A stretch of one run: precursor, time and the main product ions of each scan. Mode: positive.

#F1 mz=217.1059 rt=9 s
strong (>30%): 158.012 158.008 217.104 217.108 158.015 158.019
medium (5-30%): 98.976 155.079 199.163

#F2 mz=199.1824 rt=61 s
strong (>30%): 158.013 158.008 158.017
medium (5-30%): 98.971 98.974 98.978 158.003 158.022 157.974 199.181 111.113 111.121 157.095

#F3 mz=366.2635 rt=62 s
strong (>30%): 366.258 366.266 88.113
medium (5-30%): 88.116 88.108 84.078 349.300

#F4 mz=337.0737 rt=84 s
strong (>30%): 337.077 59.061
medium (5-30%): 59.072 59.078 279.086

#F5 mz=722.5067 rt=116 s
strong (>30%): 722.512 722.497 722.505
medium (5-30%): 273.230 291.232 599.506 602.887 616.798 626.493 630.052 634.784 660.710 660.891 661.168 662.269 662.833

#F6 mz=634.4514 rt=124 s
strong (>30%): 634.458 634.444 634.451
medium (5-30%): 617.417 291.227 292.096 356.002 484.960 486.772 507.083 511.854 530.171 530.819 549.198 552.142 552.873 574.793 590.155 590.216 590.402 590.759 591.082

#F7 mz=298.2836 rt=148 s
strong (>30%): 298.283 256.959
medium (5-30%): 266.255 248.237 266.246 151.149 197.128 281.261 57.071 268.169 281.117 281.167

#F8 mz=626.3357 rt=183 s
strong (>30%): 626.331 626.338 544.348
medium (5-30%): 544.332 566.322 566.302

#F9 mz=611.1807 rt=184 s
strong (>30%): 611.173 611.180
medium (5-30%): 594.474 356.058

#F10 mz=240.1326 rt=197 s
strong (>30%): 240.133
medium (5-30%): 180.975 127.089 180.985 127.083 198.082

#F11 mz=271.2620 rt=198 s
strong (>30%): 271.263
medium (5-30%): 57.074
weak (<5%): 55.055

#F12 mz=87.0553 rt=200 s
strong (>30%): 87.058 87.056
medium (5-30%): 59.048 59.062
weak (<5%): 59.074 61.048 69.070 70.027

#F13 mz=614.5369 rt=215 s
strong (>30%): 317.263 614.534 317.278 317.256 614.545 597.505 281.245

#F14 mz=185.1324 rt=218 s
strong (>30%): 84.084 125.020 84.080 126.092 144.029 144.048 58.073

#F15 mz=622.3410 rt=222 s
strong (>30%): 622.338 622.349
medium (5-30%): 562.328 60.069 454.875 498.883 518.898 521.150 522.645 529.580 537.134 537.835 560.062 560.828

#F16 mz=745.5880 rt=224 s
strong (>30%): 745.580 745.599 745.591
medium (5-30%): 728.541
weak (<5%): 177.118 222.146

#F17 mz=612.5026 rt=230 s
strong (>30%): 612.501 612.511
medium (5-30%): 315.251 595.463 595.476 279.228 568.813 577.472

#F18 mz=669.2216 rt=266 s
strong (>30%): 669.218 669.225
medium (5-30%): 59.061 59.068 568.445 607.810 545.803 565.966

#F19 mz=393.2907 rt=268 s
strong (>30%): 393.293 149.025 150.027 151.025 281.165
medium (5-30%): 150.020 167.035 168.039 280.163 113.131

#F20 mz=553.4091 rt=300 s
strong (>30%): 553.401 553.411
medium (5-30%): 87.097 408.871 431.935 463.311 473.368 493.196 494.075 508.888

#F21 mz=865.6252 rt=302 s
strong (>30%): 865.620 865.628 865.636
medium (5-30%): 772.607
weak (<5%): 369.986 778.099 804.096

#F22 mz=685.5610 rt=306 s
strong (>30%): 685.560
medium (5-30%): 668.532
weak (<5%): 59.065

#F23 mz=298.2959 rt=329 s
strong (>30%): 266.253 248.240 266.262 266.258 84.084 248.247 248.251 256.957 266.269 164.148 169.123
medium (5-30%): 263.205 263.237 264.800 265.242 265.260 270.140 280.235 280.256 281.137

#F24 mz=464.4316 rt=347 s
strong (>30%): 447.411 464.431 447.399 464.425 447.384
medium (5-30%): 447.112

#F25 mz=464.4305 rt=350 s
strong (>30%): 447.396 464.435 464.426 447.390 447.408 447.382 447.426
medium (5-30%): 447.125 447.110

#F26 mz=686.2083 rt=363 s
strong (>30%): 686.210 686.202
medium (5-30%): 431.080 669.528

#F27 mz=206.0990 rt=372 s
strong (>30%): 150.025 149.020 150.032 149.023
medium (5-30%): 146.919 149.030 206.097
weak (<5%): 62.983 72.084 130.125 146.052

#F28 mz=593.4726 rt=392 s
strong (>30%): 593.470 593.477
medium (5-30%): 584.944 584.927

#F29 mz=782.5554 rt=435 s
strong (>30%): 782.565 782.558 782.546
medium (5-30%): 184.075
weak (<5%): 660.750 675.130 678.879 679.019 690.113 695.397 696.665 700.930 722.877 722.927 723.101

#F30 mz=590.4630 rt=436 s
strong (>30%): 590.470 590.456
weak (<5%): 59.061 424.922 445.894 476.348 485.016 485.050 485.794 486.816 502.990 503.808

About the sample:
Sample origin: Homo sapiens
Preparation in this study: Plasma lipid extraction; UPLC (ACQUITY H-Class) coupled to TripleTOF 5600 mass spectrometer.
This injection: material: plasma
Study: Comparable plasma lipid changes in patients with high-grade cervical intraepithelial neoplasia and patients with cervical cancer
Tags: Cervical cancer, Lipid metabolism
MassIVE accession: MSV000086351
